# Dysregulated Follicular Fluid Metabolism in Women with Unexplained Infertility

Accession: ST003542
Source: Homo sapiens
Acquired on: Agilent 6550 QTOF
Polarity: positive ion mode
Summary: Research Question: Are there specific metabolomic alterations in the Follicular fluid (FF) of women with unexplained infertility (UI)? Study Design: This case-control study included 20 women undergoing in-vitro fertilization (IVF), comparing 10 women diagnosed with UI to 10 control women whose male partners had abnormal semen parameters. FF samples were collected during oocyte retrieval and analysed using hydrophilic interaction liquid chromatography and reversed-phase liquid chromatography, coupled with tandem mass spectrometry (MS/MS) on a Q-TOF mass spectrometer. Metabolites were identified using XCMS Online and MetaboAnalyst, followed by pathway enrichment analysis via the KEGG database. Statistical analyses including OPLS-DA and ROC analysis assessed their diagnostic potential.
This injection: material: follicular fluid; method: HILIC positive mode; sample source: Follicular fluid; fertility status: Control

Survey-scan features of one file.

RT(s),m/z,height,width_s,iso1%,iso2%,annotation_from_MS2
66,442.333,3.5e4,9,37,-,
66,139.121,2.8e4,20,-,-,
66,374.299,2.7e4,17,-,-,
66,376.314,2.3e4,25,26,-,
66,768.530,2.0e4,12,-,-,
66,625.269,1.9e4,13,31,-,
66,647.232,1.5e4,13,37,-,
66,385.288,1.3e4,16,-,-,
66,381.257,1.2e4,13,-,-,
66,390.292,1.0e4,13,-,-,
69,437.190,2.4e6,13,24,4,
69,415.208,1.9e6,13,24,3,
69,453.164,1.5e6,16,25,9,
69,274.272,7.7e5,21,16,2,
69,119.084,4.1e5,13,8,-,
69,316.209,2.5e5,13,17,-,
69,302.302,2.0e5,23,19,-,
69,432.234,1.9e5,9,24,13,
69,485.354,1.4e5,9,26,6,
69,330.333,1.2e5,20,19,-,
69,459.245,1.1e5,12,-,-,
69,259.149,6.4e4,12,12,-,
69,303.175,6.4e4,9,15,-,
69,473.261,5.2e4,12,-,-,
69,409.159,4.7e4,9,23,-,
69,387.177,3.3e4,9,-,-,
69,281.135,3.2e4,9,-,-,
69,273.164,3.1e4,20,-,-,
69,511.313,3.0e4,12,-,-,
69,425.133,2.8e4,12,-,-,
69,135.079,2.7e4,9,-,-,
69,105.068,2.2e4,13,-,-,
69,397.202,1.9e4,16,-,-,
69,258.276,1.9e4,36,17,-,
69,384.768,1.7e4,9,-,-,
69,392.309,1.6e4,13,-,-,
69,356.348,1.5e4,9,-,-,
69,115.053,1.4e4,13,-,-,
69,360.234,1.4e4,16,-,-,
69,281.193,1.4e4,9,-,-,
69,529.379,1.1e4,9,-,-,
69,338.148,1.0e4,9,-,-,
69,595.259,1.0e4,17,-,-,
69,148.110,1.0e4,28,-,-,
69,461.263,9.8e3,12,44,-,
69,383.359,9.3e3,9,-,-,
72,245.134,2.8e5,12,9,-,
72,516.291,1.2e5,12,30,-,
72,246.240,9.5e4,21,-,-,
72,130.157,8.1e4,24,9,-,
72,289.159,7.5e4,12,14,-,
72,530.306,6.2e4,12,33,-,
72,382.411,5.2e4,12,26,-,
72,406.060,4.9e4,12,-,-,
72,488.296,3.7e4,12,-,-,
72,275.143,3.7e4,17,-,-,
72,272.183,3.4e4,17,-,-,
72,243.181,3.4e4,12,14,-,
72,230.245,3.0e4,34,-,-,
72,346.219,2.3e4,12,26,-,
72,218.209,2.3e4,35,-,-,
72,248.219,2.2e4,25,-,-,
72,116.106,1.9e4,21,-,-,
72,170.124,1.9e4,12,-,-,
72,446.248,1.8e4,12,-,-,
72,476.301,1.5e4,12,-,-,
72,305.153,1.4e4,21,-,-,
72,388.250,1.3e4,24,-,-,
72,448.252,1.2e4,14,-,-,
72,267.177,1.2e4,12,-,-,
72,520.327,1.2e4,12,52,-,
72,370.411,1.1e4,9,-,-,
72,349.180,1.0e4,17,-,-,
72,393.208,9.3e3,17,-,-,
72,519.290,8.9e3,14,-,-,
72,515.306,8.8e3,12,-,-,
72,211.189,8.6e3,24,-,-,
75,231.118,3.2e5,14,9,-,
75,114.090,3.2e4,34,-,-,
75,261.128,2.5e4,22,-,-,
75,209.136,1.9e4,14,-,-,
75,363.200,1.5e4,14,-,-,
75,143.152,1.5e4,73,-,-,
75,201.107,1.3e4,14,-,-,
75,247.092,1.2e4,14,-,-,
75,239.145,1.2e4,22,-,-,
75,133.082,1.1e4,18,-,-,
75,185.129,1.0e4,15,-,-,
75,290.266,9.6e3,35,-,-,
75,100.075,9.4e3,28,-,-,
75,391.196,9.2e3,27,-,-,
78,217.102,1.5e5,19,8,-,
78,187.092,3.5e4,15,-,-,
78,195.120,2.0e4,28,-,-,
78,227.173,8.4e3,19,-,-,
83,173.077,5.8e4,19,7,-,
83,587.542,1.4e4,103,34,-,
87,559.512,1.6e4,103,-,-,
91,246.204,1.1e5,22,13,-,
91,217.168,5.4e4,51,19,-,
91,249.074,4.7e4,100,13,-,
91,293.240,4.3e4,35,15,-,
91,189.100,1.9e4,25,-,-,
91,354.069,1.5e4,43,20,-,
91,153.064,1.4e4,21,-,-,
94,208.152,3.9e4,30,10,-,
100,202.178,2.3e6,25,11,1,
100,102.090,4.2e4,25,8,-,
100,441.327,9.3e3,49,-,-,
112,171.148,4.7e4,32,11,-,
112,236.060,1.9e4,209,-,-,
112,134.070,1.4e4,61,-,-,
112,201.158,8.7e3,26,-,-,
118,143.116,1.0e4,39,-,-,
121,175.088,4.0e4,35,9,6,
127,158.061,5.3e4,35,10,-,
135,154.096,1.1e4,35,-,-,
139,104.106,3.0e6,32,5,-,
147,158.152,9.1e4,40,10,-,
164,235.059,1.9e5,209,-,-,
164,159.111,1.1e4,32,-,-,
170,150.111,2.6e4,30,8,-,
179,368.203,4.6e4,44,20,4,
179,107.048,1.3e4,89,10,-,
185,152.020,9.8e3,35,-,-,
188,114.065,1.8e6,35,4,-,
188,227.123,3.6e4,31,12,-,C8H15N6O2+
192,249.104,1.1e4,24,11,-,
195,136.047,9.7e4,32,4,1,
200,430.909,1.5e4,28,-,-,
200,352.894,9.7e3,37,-,-,
203,158.962,1.6e4,37,-,-,
203,663.448,1.4e4,60,50,13,
203,537.530,1.3e4,138,35,8,
203,565.561,1.1e4,135,44,8,
207,208.131,6.5e4,41,13,-,
207,416.223,1.3e4,32,21,-,
213,137.069,1.1e4,60,12,-,
224,136.059,2.8e4,34,-,-,
224,354.187,1.3e4,49,22,-,
229,268.102,3.6e4,29,13,-,
229,221.019,9.4e3,77,-,-,
229,130.096,9.3e3,94,-,-,
237,124.085,2.4e4,221,-,-,
249,102.126,1.1e5,181,-,-,
249,155.052,3.1e4,26,-,-,
249,294.948,9.9e3,60,-,-,
249,250.985,9.5e3,57,-,-,
254,585.369,1.8e4,22,34,-,
254,272.966,1.0e4,47,-,-,
263,166.071,9.0e3,22,-,-,
267,314.230,2.9e4,23,19,-,
267,134.070,2.6e4,47,10,-,
267,316.245,2.1e4,18,19,-,
267,126.101,1.6e4,146,-,-,
267,143.152,1.5e4,137,-,-,
267,263.103,1.3e4,72,-,-,
267,158.061,9.5e3,89,-,-,
273,609.276,1.9e5,57,34,7,C33H41N2O9+
273,249.074,7.8e4,47,11,4,
273,297.145,1.5e4,57,17,-,
273,423.166,1.5e4,18,-,-,
273,262.069,1.2e4,72,-,-,
273,352.187,9.9e3,66,24,-,
273,275.093,9.4e3,78,-,-,
273,455.114,9.2e3,23,-,-,
273,333.106,8.8e3,69,-,-,
276,288.214,2.5e4,26,-,-,
276,175.142,1.9e4,42,12,-,
276,382.412,1.7e4,48,34,-,
276,814.625,1.2e4,26,50,22,
276,112.111,1.2e4,42,-,-,
276,175.032,9.0e3,17,-,-,
281,396.082,9.6e3,20,-,-,
281,369.214,8.7e3,29,-,-,
285,121.038,6.4e4,20,7,-,
285,269.124,5.3e4,20,13,-,
285,157.143,1.6e4,64,-,-,
285,391.196,1.3e4,32,21,-,
285,286.198,1.0e4,29,-,-,
285,139.049,8.8e3,20,-,-,
285,405.212,8.6e3,124,31,-,
289,505.273,2.2e4,41,32,-,
289,448.253,1.4e4,41,-,-,
289,568.340,1.4e4,32,-,-,
289,519.289,1.2e4,37,-,-,
289,170.058,9.7e3,25,-,-,
289,453.163,9.4e3,47,36,-,
293,285.098,3.1e5,17,15,7,
293,188.069,2.3e5,20,10,-,
293,247.142,1.7e5,20,15,2,C14H19N2O2+
293,524.366,1.6e5,17,25,-,C26H55NO7P+
293,522.350,1.2e5,20,25,-,C26H53NO7P+
293,544.334,6.5e4,20,28,-,C26H52NNaO7P+
293,118.063,3.9e4,20,-,-,
293,546.348,3.9e4,25,36,-,
293,144.079,3.3e4,20,-,-,
293,146.058,2.6e4,20,-,-,
293,226.024,2.1e4,17,-,-,
293,582.291,1.6e4,17,-,-,
